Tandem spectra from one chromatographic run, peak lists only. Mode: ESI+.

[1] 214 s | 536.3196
strong (>30%): 89.0583 133.0837 177.1108
medium (5-30%): 87.0433 193.0481 199.1233 210.1153 221.1391 243.1504 524.8264 525.3316 527.3062 527.8115 533.3411

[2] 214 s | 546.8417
strong (>30%): 89.0585 133.0839 177.1104
medium (5-30%): 87.0427 124.0795 188.1005 199.1244 221.1388 243.1498 254.1452 265.1632 353.2118 538.3328 545.2870

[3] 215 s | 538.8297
strong (>30%): 89.0584 133.0845 177.1113 221.1363
medium (5-30%): 87.0436 102.0660 117.0893 124.0814 155.0985 199.1231 243.1502 527.3036 527.8094 536.3105

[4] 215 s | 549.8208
strong (>30%): 89.0586 133.0843 177.1105 221.1387
medium (5-30%): 87.0415 124.0787 155.0982 166.0878 188.0995 199.1240 210.1145 232.1304 243.1516 265.1666

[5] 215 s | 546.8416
strong (>30%): 89.0584 133.0843 177.1114 221.1382
medium (5-30%): 87.0423 166.0901 199.1244 210.1166 243.1516 254.1457 265.1640 538.3324 545.2830 546.8398

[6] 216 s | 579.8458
strong (>30%): 89.0579 133.0845 177.1120 568.8572 569.3565 571.3318 571.8361 577.3688 579.8450
medium (5-30%): 144.0758 166.0882 193.0495 221.1360 232.1294

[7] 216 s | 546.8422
strong (>30%): 89.0576 133.0839 177.1103 221.1395
medium (5-30%): 80.0534 102.0659 134.0875 144.0745 155.0961 199.1214 243.1480 254.1413 265.1637 546.8401

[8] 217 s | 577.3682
strong (>30%): 89.0582 133.0846 177.1108 568.8572 569.3611 577.3706
medium (5-30%): 144.0755 188.1029 193.0493 221.1347 237.0766 569.8587 571.3352 571.8369

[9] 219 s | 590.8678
strong (>30%): 89.0585 133.0842 177.1109
medium (5-30%): 87.0425 188.1027 199.1250 210.1154 221.1355 243.1525 265.1618 582.3548 582.8583 589.3146 590.8690

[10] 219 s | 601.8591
strong (>30%): 89.0584 133.0848 177.1100 590.8660 591.3716 593.3445 593.8485 599.3825 599.8871 601.8583
medium (5-30%): 210.1171 221.1366 232.1300 591.8715

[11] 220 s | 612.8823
strong (>30%): 89.0581 133.0846 177.1102 612.8837
medium (5-30%): 87.0434 134.0866 188.1056 199.1243 221.1388 232.1258 243.1526 265.1635 353.2128 611.3294

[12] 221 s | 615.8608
strong (>30%): 89.0590 133.0844 177.1110
medium (5-30%): 87.0416 131.0683 144.0767 199.1255 210.1165 221.1362 232.1299 265.1667 295.6917 612.8789 613.3820

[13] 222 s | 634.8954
strong (>30%): 89.0583 133.0844 177.1104 221.1378
medium (5-30%): 87.0420 124.0791 144.0743 155.0984 199.1252 243.1510 265.1651 631.3575 633.3394 634.8965

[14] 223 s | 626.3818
strong (>30%): 89.0583 133.0849 177.1110 623.0314
medium (5-30%): 87.0442 155.0979 199.1266 221.1383 243.1489 309.1923 615.3719 623.8727 624.0308 624.3752

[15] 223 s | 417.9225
strong (>30%): 80.0540 89.0589 124.0793 133.0851
medium (5-30%): 87.0412 102.0664 111.0705 146.0932 155.0982 168.1068 177.1100 181.0533 221.1404 265.1624

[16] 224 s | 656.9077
strong (>30%): 89.0582 133.0840 177.1105
medium (5-30%): 87.0467 117.0891 131.0668 144.0780 221.1379 232.1262 243.1486 317.7000 653.8721 655.3547 656.9099

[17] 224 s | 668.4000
strong (>30%): 89.0579 133.0845 177.1123 221.1374 656.9093 657.4094 665.4227 665.9249 666.4194 668.3989
medium (5-30%): 144.0759 155.0987 659.3827 659.8823

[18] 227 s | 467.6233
strong (>30%): 89.0585 133.0847 166.0877 177.1107
medium (5-30%): 80.0532 124.0805 144.0746 146.0929 155.0994 188.1016 199.1225 221.1374 222.1449 232.1296

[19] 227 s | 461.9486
strong (>30%): 89.0580 124.0792 133.0847 155.1005 177.1103
medium (5-30%): 80.0535 87.0431 102.0674 134.0891 146.0928 166.0872 188.1067 210.1167 221.1379

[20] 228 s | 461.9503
strong (>30%): 89.0584 102.0672 133.0845 155.0964 177.1097
medium (5-30%): 80.0537 124.0788 131.0715 134.0887 146.0932 188.1033 199.1219 221.1376 243.1493

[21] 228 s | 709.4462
strong (>30%): 89.0579 133.0844 700.9330 701.4393 709.4522
medium (5-30%): 117.0848 124.0783 149.0185 155.0985 177.1109 701.2593 701.9363 703.3896 706.4532

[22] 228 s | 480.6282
strong (>30%): 89.0585 133.0845 177.1101
medium (5-30%): 87.0423 102.0662 124.0793 144.0753 146.0908 155.0986 166.0894 210.1163 221.1367 232.1286 265.1646

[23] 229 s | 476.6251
strong (>30%): 89.0587 124.0789 133.0843 155.0974 177.1112
medium (5-30%): 80.0536 87.0418 102.0669 146.0932 166.0896 168.1053 199.1235 221.1372 265.1655

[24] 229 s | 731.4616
strong (>30%): 89.0582 133.0839 177.1118 731.4583
medium (5-30%): 117.0860 131.0663 144.0726 155.0996 221.1379 243.1450 449.7871 722.9566 723.4501 724.4564

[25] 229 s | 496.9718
strong (>30%): 89.0585 133.0850 177.1101
medium (5-30%): 87.0426 102.0678 124.0792 144.0749 146.0938 155.0970 166.0886 188.1012 210.1164 221.1365 243.1481

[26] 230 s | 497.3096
strong (>30%): 89.0581 133.0849 177.1085
medium (5-30%): 80.0541 87.0431 90.0620 102.0661 124.0805 144.0764 146.0919 155.0968 166.0891 199.1245 221.1357

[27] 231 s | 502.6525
strong (>30%): 89.0585 133.0841 155.0987 177.1105
medium (5-30%): 87.0434 102.0671 124.0795 146.0925 166.0912 188.1012 199.1243 221.1340 256.1678 265.1631

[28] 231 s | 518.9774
strong (>30%): 89.0582 133.0843 177.1122 221.1372
medium (5-30%): 80.0533 124.0788 131.0681 144.0765 155.0975 166.0908 188.1028 199.1265 210.1179 265.1617

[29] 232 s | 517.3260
strong (>30%): 89.0589 133.0840 177.1106 221.1418
medium (5-30%): 102.0664 124.0788 144.0752 155.0997 166.0909 188.1028 199.1287 215.1272 232.1270 254.1405

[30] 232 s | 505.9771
strong (>30%): 89.0582 124.0803 133.0839 177.1107 221.1362
medium (5-30%): 80.0539 87.0424 102.0662 146.0948 155.0943 168.1068 188.1051 199.1247 243.1499

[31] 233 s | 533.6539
strong (>30%): 89.0583 133.0847 155.0997 177.1118 221.1356
medium (5-30%): 87.0421 102.0657 117.0893 124.0790 146.0931 166.0903 188.1028 199.1242 243.1506

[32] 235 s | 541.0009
strong (>30%): 89.0583 133.0856 155.0994 177.1111
medium (5-30%): 87.0417 102.0669 124.0799 131.0680 144.0753 146.0943 188.1030 199.1246 221.1360 287.1761

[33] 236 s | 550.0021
strong (>30%): 89.0590 133.0842 155.0986 177.1103 221.1362
medium (5-30%): 80.0537 87.0426 102.0664 124.0788 146.0935 166.0883 199.1260 243.1532 265.1655

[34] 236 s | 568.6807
strong (>30%): 89.0582 133.0842 177.1114 221.1393
medium (5-30%): 80.0536 87.0424 144.0737 146.0956 155.0979 188.1019 199.1249 232.1302 243.1546 563.0078

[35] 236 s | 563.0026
strong (>30%): 89.0580 133.0841 177.1102
medium (5-30%): 80.0533 102.0656 117.0876 124.0799 134.0867 144.0762 146.0947 155.0996 199.1251 221.1393 309.1912

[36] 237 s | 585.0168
strong (>30%): 89.0591 133.0838 177.1114 221.1388
medium (5-30%): 87.0426 124.0807 188.1035 199.1210 232.1270 243.1487 254.1441 276.1541 481.2610 578.0261

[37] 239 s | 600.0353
strong (>30%): 89.0592 133.0845 177.1100
medium (5-30%): 87.0422 102.0680 124.0795 188.0970 190.1214 199.1246 221.1358 232.1302 243.1487 265.1629 592.3638

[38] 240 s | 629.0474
strong (>30%): 87.0424 89.0577 133.0856 177.1096 627.3800 629.0408
medium (5-30%): 102.0669 199.1236 221.1355 243.1517 254.1483 459.2845 621.0430 622.0399

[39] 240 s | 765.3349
strong (>30%): 167.0686 211.0932
medium (5-30%): 89.0611 111.0449 147.1148 156.0792 168.0697 177.1159 213.0862 340.0560 482.2791 692.8646 706.1349 725.4108

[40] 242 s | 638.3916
strong (>30%): 89.0584 133.0839 177.1102 221.1386
medium (5-30%): 87.0404 90.0626 124.0802 155.0972 168.1046 199.1224 265.1628 309.1880 636.0157 636.2809

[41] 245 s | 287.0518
strong (>30%): 287.0544
medium (5-30%): 99.0443 131.0694 134.9727 140.9148 153.0129 167.1047 212.1083 227.1261 227.1952 228.1030 238.0225 241.0511 267.1983

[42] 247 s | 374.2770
strong (>30%): 355.2613
medium (5-30%): 119.0824 135.1164 137.1012 145.0970 147.1185 173.1295 200.1539 213.1636 356.2616 374.2774
weak (<5%): 199.1443 214.1617 337.2562

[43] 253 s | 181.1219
strong (>30%): 181.1196
medium (5-30%): 93.0703 121.0656 121.1117 139.0776 141.9556 145.1040 163.1130

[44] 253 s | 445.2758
strong (>30%): 445.2805
medium (5-30%): 146.0187 171.0772 194.0540 198.1136 224.0802 228.9902 273.1917 290.2161 325.1872 326.1737 385.0865 443.1278 443.2151

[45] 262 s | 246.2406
strong (>30%): 124.0853 246.2403
medium (5-30%): 83.0201 88.0720 151.0046 169.1190 178.0188 185.0118 212.9979 224.1230 227.2175 228.2294 229.9238
weak (<5%): 188.9247

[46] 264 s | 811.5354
strong (>30%): 353.2463 389.2676 407.2787
medium (5-30%): 243.1372 307.2409 335.2366 354.2510 369.2415 371.2565 372.2598 387.2517 390.2710 405.2617 408.2816

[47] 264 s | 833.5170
strong (>30%): 427.2446 429.2603
medium (5-30%): 353.2480 371.2553 389.2670 407.2776 408.2798 424.3068 428.2486 430.2655 833.5164
weak (<5%): 354.2522 390.2691 831.5009

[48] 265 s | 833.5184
strong (>30%): 427.2443 429.2603
medium (5-30%): 353.2470 371.2588 389.2690 407.2796 408.2812 424.3040 428.2463 430.2641 833.5212
weak (<5%): 354.2534 390.2734 629.3861

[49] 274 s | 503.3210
strong (>30%): 503.3155
medium (5-30%): 82.0287 117.0697 133.0837 143.1132 155.0950 159.1135 185.1190 211.1192 219.1207 219.7889 243.1616 272.3034 445.1898

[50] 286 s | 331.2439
strong (>30%): 277.2143
medium (5-30%): 79.0536 97.0646 121.0958 122.1057 126.0986 163.1113 195.1364 255.1202 272.2698 276.0972 276.2144 278.2243 295.2279

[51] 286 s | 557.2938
strong (>30%): 117.0905 233.1746 541.3879 557.2895
medium (5-30%): 118.0913 131.0693 175.1291 226.0220 449.2472 495.2553 519.3329 542.3927 555.2438 555.2919

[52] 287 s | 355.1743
strong (>30%): 83.0880 85.0905 87.0423 97.0590 119.0928 128.0582 142.0724 145.0915 184.1233 193.1525 201.0355 263.0070 321.1036 353.2291

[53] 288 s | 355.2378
strong (>30%): 97.1026 133.0327 287.2017 290.2889 353.2245
medium (5-30%): 111.0278 169.1003 179.0699 185.9926 217.0301 224.2389 247.1061 251.0474 293.2046

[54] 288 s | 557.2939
strong (>30%): 541.3948 557.2960
medium (5-30%): 117.0922 133.0805 133.1037 166.0865 175.1282 233.1713 328.2001 423.7049 519.3016 542.4000 555.2458 555.3553

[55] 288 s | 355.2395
strong (>30%): 85.0816 145.0982 161.0950 182.0730 196.1454 201.1686 217.1926 261.0391 285.1711 295.1481 331.3011 336.2705 353.1942 353.2725

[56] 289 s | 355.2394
strong (>30%): 120.0805 125.0539 151.1086 159.1247 181.1263 182.0741 215.1743 219.1694 259.2094 295.1625 308.2151 321.3654 345.1483 353.2231

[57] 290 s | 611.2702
strong (>30%): 611.2714
medium (5-30%): 89.0586 146.0911 177.1113 283.1501 317.1350 329.1714 371.1827 431.2058 549.2381 551.2469 609.2512 609.2950 609.3326

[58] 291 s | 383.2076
strong (>30%): 321.1653 381.1874
medium (5-30%): 105.0632 117.0662 131.0864 143.0874 161.1335 203.1416 237.1942 255.1758 307.8239 323.1438 348.9928 383.2104

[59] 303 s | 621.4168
strong (>30%): 540.0070 621.4181
medium (5-30%): 229.9197 245.9375 267.9413 269.9343 289.9412 331.9547 393.9685 413.9762 455.9844 475.9928 477.9833 558.0154

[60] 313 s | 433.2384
strong (>30%): 119.0842 135.0788 415.2122
medium (5-30%): 107.0842 120.0867 129.0530 136.0820 147.0676 281.1362 282.1390 416.2150
weak (<5%): 133.0624 405.1601 428.1847

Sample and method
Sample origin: Homo sapiens
Instrument: maXis
Study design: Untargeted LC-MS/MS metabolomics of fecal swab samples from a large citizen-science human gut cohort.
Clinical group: unhealthy (not otherwise specified)
Material: feces
Extract: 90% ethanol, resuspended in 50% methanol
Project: AmericanGut3K dataset
Tags: Fecal
